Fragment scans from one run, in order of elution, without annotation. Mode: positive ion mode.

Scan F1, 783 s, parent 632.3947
598.894 : 999
629.374 : 850
329.243 : 559
547.163 : 521
598.394 : 440
247.182 : 416
629.095 : 397
187.119 : 385
599.908 : 354
321.250 : 348
421.300 : 348
576.880 : 348
226.957 : 341
622.071 : 341
629.453 : 341
229.187 : 335
599.401 : 335
505.307 : 329

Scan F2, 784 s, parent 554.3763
554.370 : 999
551.631 : 90
552.629 : 42
552.381 : 28
551.351 : 22
550.625 : 22
500.491 : 20
210.119 : 19
107.087 : 19
153.132 : 18
552.343 : 17
221.136 : 17
270.270 : 17
543.380 : 17
184.893 : 15
254.971 : 15
121.078 : 14
468.982 : 14

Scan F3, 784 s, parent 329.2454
329.245 : 999
327.226 : 229
268.269 : 125
286.283 : 123
327.346 : 104
209.194 : 102
291.275 : 98
290.264 : 94
258.277 : 88
188.985 : 86
313.133 : 86
96.080 : 77
283.134 : 77
214.172 : 75
327.192 : 75
206.214 : 74
262.133 : 70
217.194 : 69

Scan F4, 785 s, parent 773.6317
773.622 : 999
195.098 : 180
771.608 : 146
184.075 : 140
579.523 : 111
713.440 : 106
329.245 : 102
98.985 : 101
467.369 : 97
517.396 : 93
349.289 : 82
113.132 : 81
601.164 : 80
703.492 : 77
491.339 : 76
267.268 : 73
434.241 : 70
704.459 : 70

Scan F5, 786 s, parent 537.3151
537.311 : 999
283.003 : 36
459.327 : 26
197.008 : 26
371.260 : 25
330.794 : 25
354.849 : 25
399.924 : 25
336.929 : 22
496.776 : 22
217.077 : 22
150.126 : 21
200.955 : 21
475.409 : 21
533.383 : 21
285.294 : 21
135.003 : 20
330.248 : 20

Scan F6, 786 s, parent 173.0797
173.078 : 999
127.993 : 121
150.018 : 95
133.933 : 94
159.088 : 90
135.101 : 87
160.113 : 83

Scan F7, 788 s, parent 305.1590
305.158 : 999
98.976 : 85
146.910 : 85
158.098 : 79
212.242 : 73
273.256 : 65
303.143 : 61
213.160 : 47

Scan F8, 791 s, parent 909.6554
909.649 : 999
226.950 : 64
776.580 : 55
666.485 : 46
617.898 : 42
132.967 : 38
227.986 : 38
868.273 : 37
812.820 : 36
908.093 : 35
312.127 : 35
778.580 : 35
841.675 : 34
906.672 : 34
270.979 : 34
317.931 : 34
877.404 : 34
184.072 : 33

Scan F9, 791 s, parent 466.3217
466.318 : 999
463.348 : 68
135.009 : 48
311.301 : 43
395.221 : 41
464.351 : 38
337.104 : 37
424.291 : 36
274.952 : 34
358.265 : 34
464.380 : 34
200.947 : 34
396.968 : 33
444.146 : 33
185.895 : 32
426.138 : 32
463.302 : 32
245.839 : 31

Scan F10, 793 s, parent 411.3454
411.344 : 999
329.247 : 107
264.270 : 105
205.087 : 102
203.068 : 100
371.264 : 95
129.989 : 93
373.314 : 91
376.323 : 88
371.233 : 85
353.287 : 83
351.259 : 76
217.082 : 71
107.966 : 69
184.071 : 69
274.036 : 69
374.781 : 64
409.311 : 59

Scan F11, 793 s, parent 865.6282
865.622 : 999
725.570 : 49
226.955 : 46
543.491 : 46
258.914 : 43
143.058 : 40
234.142 : 39
364.933 : 38
189.045 : 37
200.955 : 37
798.872 : 36
726.557 : 36
362.921 : 35
354.916 : 34
801.625 : 33
232.920 : 33
284.834 : 33
396.849 : 33

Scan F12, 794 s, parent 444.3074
444.306 : 999
306.896 : 130
226.963 : 110
258.982 : 107
398.246 : 103
204.076 : 92
397.262 : 92
185.996 : 86
307.891 : 81
340.191 : 81
243.933 : 79
400.266 : 77
367.328 : 75
398.691 : 73
442.332 : 73
360.321 : 72
228.094 : 70
440.045 : 42

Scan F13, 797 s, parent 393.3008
393.298 : 999
149.022 : 184
391.284 : 56
281.175 : 50
279.161 : 44
167.035 : 41
265.962 : 41
308.247 : 40
391.165 : 39
120.984 : 36
175.032 : 36
280.158 : 36
193.023 : 35
391.787 : 35
184.069 : 32
389.942 : 30
267.324 : 29
391.314 : 28

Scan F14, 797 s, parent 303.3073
109.100 : 999
301.136 : 768
285.123 : 722
289.153 : 692
255.181 : 661
211.157 : 645
264.141 : 538
303.306 : 522
301.105 : 507

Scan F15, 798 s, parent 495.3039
495.299 : 999
360.320 : 126
226.954 : 117
158.965 : 112
492.374 : 98
493.320 : 76
361.327 : 69
412.208 : 53
207.136 : 52
269.868 : 50
210.192 : 49
362.924 : 49
457.299 : 49
337.338 : 43
449.333 : 42
478.477 : 42
244.857 : 41
270.977 : 41

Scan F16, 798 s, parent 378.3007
378.297 : 999
226.948 : 281
243.940 : 185
338.344 : 119
357.305 : 119
128.065 : 92
154.062 : 92
184.073 : 92
158.995 : 86
159.970 : 86
376.115 : 85
150.128 : 74
321.325 : 68
337.210 : 58
295.191 : 49

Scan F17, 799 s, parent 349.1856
184.071 : 999
197.973 : 571
199.958 : 551
264.264 : 530
347.227 : 530
265.972 : 510
308.279 : 448
158.962 : 418
265.268 : 377
278.923 : 377
347.179 : 346
184.885 : 336
214.991 : 316
294.303 : 306
294.822 : 306
266.147 : 245
346.216 : 234

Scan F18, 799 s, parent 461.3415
461.337 : 999
358.307 : 279
359.307 : 163
195.019 : 145
358.269 : 139
163.030 : 127
443.811 : 123
459.316 : 123
158.965 : 121
270.984 : 119
184.060 : 115
216.921 : 113
284.112 : 102
207.090 : 97
328.936 : 80
175.145 : 78
332.821 : 78
394.889 : 68

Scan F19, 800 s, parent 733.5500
733.543 : 999
226.950 : 30
591.565 : 23
310.933 : 19
242.852 : 18
150.136 : 16
178.110 : 14
270.979 : 14
396.936 : 13
430.917 : 13
723.169 : 13
404.930 : 13
308.292 : 12
233.117 : 12
605.710 : 12
665.964 : 12
299.198 : 12
579.435 : 12

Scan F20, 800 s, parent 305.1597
305.157 : 999
263.178 : 98
283.120 : 77
289.292 : 72
292.162 : 69
239.169 : 68
163.129 : 66
303.133 : 65
257.079 : 57
218.922 : 44
265.329 : 44

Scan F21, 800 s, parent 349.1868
349.184 : 999
291.122 : 128
309.202 : 115
347.172 : 110
322.189 : 104
329.221 : 103
145.961 : 97
281.018 : 92
184.069 : 86
264.273 : 81
265.271 : 81
347.138 : 81
150.125 : 74
243.861 : 67

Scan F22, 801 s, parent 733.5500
733.544 : 999
591.572 : 94
447.904 : 47
731.570 : 43
116.046 : 42
589.579 : 39
297.256 : 37
399.245 : 36
360.219 : 35
389.227 : 35
265.968 : 32
326.799 : 32
291.897 : 32
372.254 : 31
393.309 : 31
395.289 : 30
731.517 : 30
527.205 : 29

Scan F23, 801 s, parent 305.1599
305.157 : 999
175.147 : 81
303.133 : 73
169.044 : 67
133.102 : 56
303.312 : 56
167.003 : 50
251.753 : 40
233.886 : 38

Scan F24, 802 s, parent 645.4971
645.490 : 999
643.477 : 47
560.445 : 38
445.960 : 35
134.999 : 34
344.238 : 34
345.209 : 34
184.887 : 33
347.224 : 33
643.365 : 33
213.916 : 32
643.408 : 32
136.116 : 32
507.847 : 31
643.521 : 31
339.194 : 31
359.215 : 31
631.618 : 31

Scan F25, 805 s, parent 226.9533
115.963 : 999
167.145 : 931
141.937 : 917
111.119 : 876
112.118 : 794
150.135 : 794
167.067 : 753
161.970 : 698
181.151 : 671
158.964 : 643
214.114 : 602
136.983 : 589

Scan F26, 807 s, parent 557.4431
557.439 : 999
226.949 : 58
336.929 : 43
352.901 : 39
158.965 : 28
175.032 : 28
555.429 : 28
148.950 : 27
356.925 : 26
435.324 : 26
353.912 : 25
270.977 : 25
329.973 : 25
343.179 : 25
274.154 : 24
363.270 : 23
489.898 : 23
285.937 : 22

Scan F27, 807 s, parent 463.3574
463.352 : 999
460.373 : 437
461.374 : 406
461.338 : 286
243.941 : 160
461.231 : 117
148.024 : 115
226.950 : 111
90.973 : 107
444.394 : 107
419.211 : 105
345.328 : 103
135.002 : 100
228.955 : 98
153.123 : 94
268.940 : 92
340.045 : 92
393.293 : 90

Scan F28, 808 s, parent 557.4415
557.439 : 999
158.964 : 118
420.887 : 109
226.951 : 104
270.977 : 75
422.853 : 73
216.920 : 70
555.725 : 70
362.852 : 65
428.359 : 61
200.952 : 59
354.883 : 59
319.152 : 57
555.270 : 56
391.917 : 55
555.429 : 53
537.426 : 52
555.363 : 51

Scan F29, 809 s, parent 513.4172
513.411 : 999
226.951 : 288
190.933 : 85
511.385 : 81
508.583 : 70
483.676 : 69
362.922 : 68
477.312 : 67
106.945 : 65
510.519 : 65
310.944 : 62
443.291 : 62
467.372 : 62
475.320 : 60
483.795 : 57
158.963 : 56
294.932 : 56
312.968 : 56

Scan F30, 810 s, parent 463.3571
463.355 : 999
461.336 : 190
226.948 : 177
175.952 : 95
175.005 : 92
189.051 : 92
203.176 : 90
422.306 : 86
270.971 : 78
394.202 : 75
127.038 : 72
460.387 : 70
269.867 : 67
425.325 : 67
200.947 : 65
268.956 : 64
376.892 : 59
242.927 : 58

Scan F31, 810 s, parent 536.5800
536.577 : 999
284.292 : 122
285.301 : 91
481.359 : 59
329.240 : 58
466.955 : 57
128.950 : 55
135.001 : 53
225.105 : 51
284.337 : 50
422.895 : 50
184.889 : 49
401.957 : 49
494.012 : 48
496.346 : 48
534.317 : 48
534.588 : 48
475.327 : 47

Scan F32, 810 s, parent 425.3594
425.357 : 999
310.835 : 92
226.055 : 69
185.142 : 64
404.066 : 59
159.113 : 56
423.239 : 55
423.476 : 55
423.307 : 54
218.917 : 53
314.191 : 53
366.277 : 52
149.147 : 49
95.082 : 48
135.003 : 47
200.950 : 45
369.303 : 45
423.361 : 44

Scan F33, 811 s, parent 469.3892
469.385 : 999
265.965 : 105
467.298 : 74
304.208 : 65
403.350 : 58
200.951 : 56
426.336 : 56
270.984 : 55
467.323 : 53
405.981 : 50
466.534 : 49
467.306 : 49
429.272 : 48
262.953 : 44
129.987 : 42
466.362 : 40
466.495 : 39
267.096 : 36

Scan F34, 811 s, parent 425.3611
425.361 : 999
135.003 : 141
423.352 : 126
138.143 : 91
423.243 : 88
384.350 : 79
286.937 : 76
356.043 : 76
422.338 : 76
175.155 : 74
337.141 : 71
396.239 : 69
226.954 : 64
213.162 : 62
368.302 : 61
391.350 : 61
158.962 : 59
246.239 : 59

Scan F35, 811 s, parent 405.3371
405.335 : 999
264.270 : 246
135.000 : 215
198.184 : 181
135.020 : 179
270.975 : 150
184.072 : 139
148.936 : 136
271.984 : 136
362.341 : 132
217.999 : 127
323.992 : 125
398.346 : 125
104.107 : 123
184.977 : 123
265.270 : 121
113.098 : 118
139.031 : 114

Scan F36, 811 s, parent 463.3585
463.354 : 999
461.337 : 407
226.949 : 176
461.395 : 169
257.000 : 146
212.068 : 126
200.950 : 124
460.398 : 122
135.008 : 118
191.062 : 118
120.986 : 116
393.215 : 116
423.284 : 116
461.282 : 116
397.258 : 111
460.360 : 111
421.145 : 109
190.927 : 107

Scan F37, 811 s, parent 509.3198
306.890 : 999
244.947 : 837
401.218 : 767
287.963 : 732
442.320 : 708
255.156 : 697
370.904 : 685
381.328 : 685
447.390 : 662
256.254 : 650
226.947 : 639
135.004 : 604
302.914 : 604
428.224 : 604
506.516 : 604
375.942 : 593
200.950 : 581
440.965 : 581

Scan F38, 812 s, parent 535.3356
535.330 : 999
284.292 : 103
135.003 : 82
495.316 : 50
129.991 : 48
284.325 : 48
520.487 : 47
328.951 : 46
331.019 : 45
399.972 : 45
533.370 : 45
149.130 : 42
400.995 : 41
216.924 : 40
174.950 : 39
226.957 : 38
265.962 : 37
390.095 : 37

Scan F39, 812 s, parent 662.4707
150.127 : 999
135.103 : 159
495.261 : 147
151.130 : 144
123.123 : 79
659.458 : 69
167.124 : 60
206.898 : 60
152.136 : 56
335.225 : 55
355.956 : 53
358.205 : 52
284.969 : 51
401.921 : 51
659.607 : 48
361.247 : 47
315.004 : 47
134.095 : 45

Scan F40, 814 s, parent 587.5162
250.178 : 999
251.181 : 442
587.510 : 207
135.000 : 103
226.951 : 95
150.131 : 69
227.032 : 67
135.103 : 62
456.180 : 61
184.982 : 58
147.086 : 57
384.018 : 56
286.267 : 54
253.195 : 53
450.988 : 52
211.941 : 50
252.768 : 50
380.940 : 50

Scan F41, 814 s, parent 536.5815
536.577 : 999
284.293 : 277
533.365 : 63
259.132 : 58
465.945 : 53
534.436 : 50
314.997 : 49
343.883 : 48
226.945 : 47
386.652 : 46
468.164 : 46
243.250 : 45
477.333 : 45
264.928 : 44
310.926 : 44
282.277 : 43
158.967 : 42
534.008 : 41

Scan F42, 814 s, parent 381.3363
381.336 : 999
226.952 : 258
175.957 : 119
158.959 : 101
107.964 : 99
342.225 : 86
252.885 : 82
129.991 : 79
261.129 : 79
339.106 : 78
151.144 : 76
273.157 : 76
366.307 : 73
159.115 : 72
355.052 : 64
274.177 : 63
162.969 : 60
258.185 : 55

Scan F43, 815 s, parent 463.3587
463.353 : 999
461.338 : 127
135.006 : 58
107.964 : 42
226.955 : 41
417.847 : 39
260.958 : 36
324.878 : 36
200.953 : 36
259.094 : 36
270.971 : 36
407.783 : 35
460.800 : 34
136.007 : 34
242.961 : 33
158.966 : 32
189.163 : 32
309.996 : 29

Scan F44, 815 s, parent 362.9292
226.951 : 999
158.963 : 517
90.978 : 189
294.942 : 141
360.328 : 136
227.956 : 129
184.079 : 122
319.128 : 120
296.893 : 111
148.118 : 108
361.334 : 83
238.299 : 74
241.066 : 65
360.990 : 53

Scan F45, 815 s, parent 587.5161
250.175 : 999
587.510 : 205
226.952 : 179
150.126 : 162
498.277 : 140
463.289 : 129
474.966 : 127
386.894 : 125
251.176 : 117
217.062 : 115
311.930 : 115
177.134 : 113
225.885 : 113
259.123 : 113
294.279 : 109
259.215 : 105
314.999 : 103
585.637 : 101

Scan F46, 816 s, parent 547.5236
210.179 : 999
545.549 : 713
545.370 : 536
276.890 : 507
107.966 : 500
298.347 : 448
308.321 : 433
227.206 : 419
363.183 : 419
251.235 : 397
200.950 : 389
433.868 : 375
505.401 : 375
499.455 : 360
216.925 : 353
299.353 : 345
419.847 : 345
479.355 : 345

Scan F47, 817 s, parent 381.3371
381.334 : 999
158.971 : 97
365.256 : 89
379.294 : 89
108.053 : 88
107.962 : 78
338.336 : 72
226.947 : 71
339.000 : 69
339.333 : 64
243.943 : 62
315.003 : 62
216.921 : 54
272.125 : 51
159.118 : 48
179.139 : 47
310.894 : 47
379.108 : 47

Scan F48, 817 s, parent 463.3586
463.354 : 999
461.335 : 382
226.957 : 83
135.007 : 82
167.034 : 69
423.320 : 62
176.076 : 61
200.946 : 61
421.308 : 56
261.016 : 54
261.132 : 52
172.032 : 51
263.172 : 49
317.175 : 48
270.987 : 47
443.366 : 46
442.072 : 40
259.918 : 39

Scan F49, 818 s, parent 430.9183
226.950 : 999
429.321 : 128
158.965 : 126
174.937 : 120
150.130 : 110
90.978 : 105
429.289 : 105
343.902 : 97
391.291 : 91
336.326 : 87
428.312 : 85
173.983 : 81
230.889 : 81
225.006 : 72
290.139 : 70
294.934 : 70
426.355 : 64
362.913 : 60

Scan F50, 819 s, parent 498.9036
226.949 : 999
158.963 : 300
459.317 : 284
362.925 : 252
461.333 : 224
497.381 : 183
456.350 : 156
457.324 : 141
496.310 : 139
282.197 : 136
496.829 : 130
460.320 : 125
302.042 : 123
90.978 : 118
441.302 : 118
227.953 : 116
333.293 : 116
458.329 : 116

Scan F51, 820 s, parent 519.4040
270.317 : 999
519.398 : 886
517.364 : 244
479.352 : 216
173.099 : 213
226.939 : 213
228.958 : 203
419.341 : 203
517.331 : 199
217.099 : 192
311.186 : 192
384.289 : 189
268.307 : 182
477.377 : 182
451.275 : 179
461.329 : 179
516.431 : 179
477.328 : 175

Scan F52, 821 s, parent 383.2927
383.288 : 999
381.048 : 119
129.045 : 114
381.320 : 110
197.131 : 105
315.190 : 105
342.232 : 96
150.123 : 90
249.117 : 90
195.119 : 87
107.960 : 83
151.122 : 79
316.973 : 79
143.085 : 78
315.006 : 76
317.101 : 70
226.945 : 67
303.177 : 65

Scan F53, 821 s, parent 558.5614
558.558 : 999
352.904 : 150
555.452 : 125
519.384 : 113
129.984 : 104
159.965 : 101
353.923 : 97
359.328 : 96
407.365 : 94
420.785 : 94
250.913 : 85
270.976 : 85
353.067 : 85
373.995 : 80
271.013 : 77
514.998 : 77
234.929 : 75
555.598 : 75

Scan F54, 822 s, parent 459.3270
457.312 : 999
459.325 : 807
146.016 : 743
269.194 : 717
324.906 : 704
355.419 : 704
184.979 : 692
418.979 : 666
265.965 : 653
268.969 : 628
393.214 : 628
226.948 : 551
150.126 : 538
389.195 : 448
391.952 : 448
321.871 : 423
352.801 : 397
320.861 : 333

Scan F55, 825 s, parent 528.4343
528.429 : 999
226.952 : 606
525.606 : 388
258.914 : 297
135.008 : 275
463.358 : 262
265.967 : 244
415.215 : 244
213.011 : 240
365.146 : 240
239.967 : 236
526.391 : 236
129.989 : 227
461.321 : 227
201.085 : 209
270.980 : 209
349.170 : 209
492.540 : 209

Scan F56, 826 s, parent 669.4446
669.441 : 999
226.951 : 424
667.447 : 132
150.125 : 123
128.957 : 121
472.891 : 121
264.212 : 117
465.928 : 115
532.881 : 114
135.007 : 108
216.927 : 108
531.868 : 108
413.134 : 106
249.146 : 104
469.927 : 104
573.858 : 104
537.943 : 100
667.567 : 100

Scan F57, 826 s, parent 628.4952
560.501 : 999
561.499 : 501
150.129 : 246
336.925 : 205
226.949 : 171
200.954 : 146
474.303 : 131
583.231 : 122
433.201 : 116
562.497 : 116
461.809 : 115
270.982 : 113
289.008 : 113
270.152 : 109
373.222 : 109
354.913 : 107
490.978 : 107
422.969 : 103

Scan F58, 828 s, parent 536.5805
264.269 : 999
536.576 : 830
520.507 : 794
521.512 : 264
265.269 : 257
252.273 : 180
282.282 : 171
502.500 : 171
284.296 : 138
285.297 : 80
503.493 : 77
533.397 : 70
518.578 : 54
264.232 : 50
490.501 : 50
151.149 : 47
504.505 : 43
98.094 : 42

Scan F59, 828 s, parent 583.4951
583.493 : 999
135.004 : 250
226.949 : 225
581.463 : 174
265.969 : 163
158.967 : 161
552.320 : 161
282.147 : 156
379.927 : 154
309.125 : 149
244.972 : 147
216.922 : 138
270.981 : 138
447.923 : 134
151.127 : 129
376.842 : 129
446.928 : 129
243.918 : 127

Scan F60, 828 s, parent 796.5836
150.127 : 999
151.129 : 220
158.965 : 156
135.001 : 116
314.876 : 109
658.604 : 98
226.950 : 96
221.113 : 94
272.135 : 94
184.079 : 91
152.132 : 90
123.935 : 88
327.116 : 88
600.857 : 88
644.620 : 88
191.153 : 85
425.896 : 84
729.134 : 84

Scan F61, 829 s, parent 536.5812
536.576 : 999
520.506 : 664
264.268 : 634
265.270 : 273
502.498 : 153
252.267 : 148
521.509 : 134
282.280 : 101
285.298 : 85
503.503 : 84
284.293 : 67
256.260 : 63
522.524 : 59
150.131 : 48
534.469 : 45
218.931 : 42
283.281 : 41
533.392 : 40

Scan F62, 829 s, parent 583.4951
270.981 : 999
150.126 : 670
176.991 : 622
158.969 : 469
362.934 : 384
467.846 : 360
135.001 : 353
242.921 : 353
311.927 : 329
522.514 : 329
243.939 : 305
311.074 : 305
544.523 : 299
537.574 : 280
581.454 : 280
545.350 : 274
547.508 : 274
282.227 : 268

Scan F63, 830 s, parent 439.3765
439.374 : 999
262.904 : 142
235.912 : 116
419.317 : 116
397.310 : 114
283.244 : 104
437.333 : 91
396.342 : 88
226.946 : 79
323.265 : 77
216.918 : 74
365.287 : 74
289.214 : 72
423.363 : 72
348.271 : 70
352.794 : 70
402.152 : 69
437.219 : 67

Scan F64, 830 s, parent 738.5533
738.547 : 999
158.963 : 68
474.947 : 67
244.980 : 65
226.950 : 61
404.922 : 61
202.992 : 56
263.950 : 46
576.496 : 46
329.955 : 45
465.916 : 44
428.944 : 42
440.968 : 42
276.926 : 41
413.870 : 41
668.843 : 41
431.917 : 40
593.600 : 40

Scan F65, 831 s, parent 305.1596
305.159 : 999
249.132 : 53
303.201 : 49
168.961 : 42
303.146 : 39
217.194 : 37
287.693 : 28

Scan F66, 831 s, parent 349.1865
349.184 : 999
333.293 : 119
347.168 : 80
283.104 : 70
150.133 : 64
197.970 : 58
330.248 : 52
226.948 : 40
307.277 : 37
129.980 : 36
333.177 : 33

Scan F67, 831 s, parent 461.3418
461.337 : 999
459.398 : 295
459.321 : 235
265.962 : 200
326.898 : 193
226.957 : 174
309.983 : 171
200.953 : 168
294.948 : 168
393.301 : 168
458.325 : 168
158.961 : 162
151.129 : 149
445.389 : 149
254.984 : 146
255.938 : 146
260.955 : 120
382.970 : 111

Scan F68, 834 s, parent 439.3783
439.375 : 999
437.367 : 101
256.066 : 85
285.224 : 71
214.248 : 69
256.276 : 69
135.043 : 63
189.166 : 61
304.971 : 61
191.183 : 58
322.257 : 58
107.964 : 57
327.231 : 55
197.985 : 50
437.203 : 45
398.359 : 44
437.230 : 42
159.118 : 40

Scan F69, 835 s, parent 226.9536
158.964 : 999
184.231 : 621
184.203 : 485
198.122 : 471
98.960 : 464
167.139 : 443
211.118 : 414
167.179 : 400
170.085 : 378
209.174 : 335
128.144 : 314
143.958 : 314
100.113 : 307
195.091 : 293
129.051 : 285
142.063 : 285
168.072 : 271
170.104 : 271

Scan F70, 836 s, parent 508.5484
256.263 : 999
135.002 : 901
242.288 : 544
128.954 : 508
506.444 : 508
226.949 : 500
129.998 : 481
170.990 : 455
374.935 : 455
216.917 : 437
438.877 : 437
482.364 : 437
270.313 : 428
372.976 : 428
439.282 : 410
465.366 : 410
326.332 : 401
465.524 : 392

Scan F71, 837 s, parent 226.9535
158.965 : 999
121.098 : 484
120.944 : 453
128.144 : 453
167.139 : 438
167.178 : 438
225.209 : 407
114.953 : 400
185.112 : 384
200.972 : 384
107.085 : 369
206.783 : 353
185.204 : 346
210.114 : 346
111.117 : 338
225.134 : 338
161.019 : 315
184.201 : 307

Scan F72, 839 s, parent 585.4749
585.473 : 999
158.965 : 232
379.911 : 169
226.951 : 144
362.915 : 126
220.108 : 124
464.888 : 111
227.176 : 103
378.892 : 103
129.992 : 100
430.914 : 96
582.381 : 96
150.128 : 95
251.046 : 88
216.921 : 86
543.427 : 85
135.002 : 81
337.199 : 81

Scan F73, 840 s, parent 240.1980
240.197 : 999
181.158 : 135
121.102 : 70
125.094 : 67
197.109 : 55
163.147 : 49
111.086 : 47
152.110 : 44
198.195 : 44
138.085 : 39
222.185 : 37

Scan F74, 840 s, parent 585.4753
585.467 : 999
158.965 : 386
380.952 : 242
150.138 : 167
227.959 : 162
583.592 : 162
184.885 : 148
583.366 : 148
186.061 : 145
294.955 : 133
518.432 : 131
310.004 : 129
145.106 : 124
308.167 : 121
225.168 : 119
359.162 : 119
379.919 : 119
582.376 : 119

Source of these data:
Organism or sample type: Actinomyces naeslundii
MS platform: maXis
Medium: SHI medium
Time: 5 h
Material: bacterial culture extract
Title: Actinomyces naeslundi oral isolate
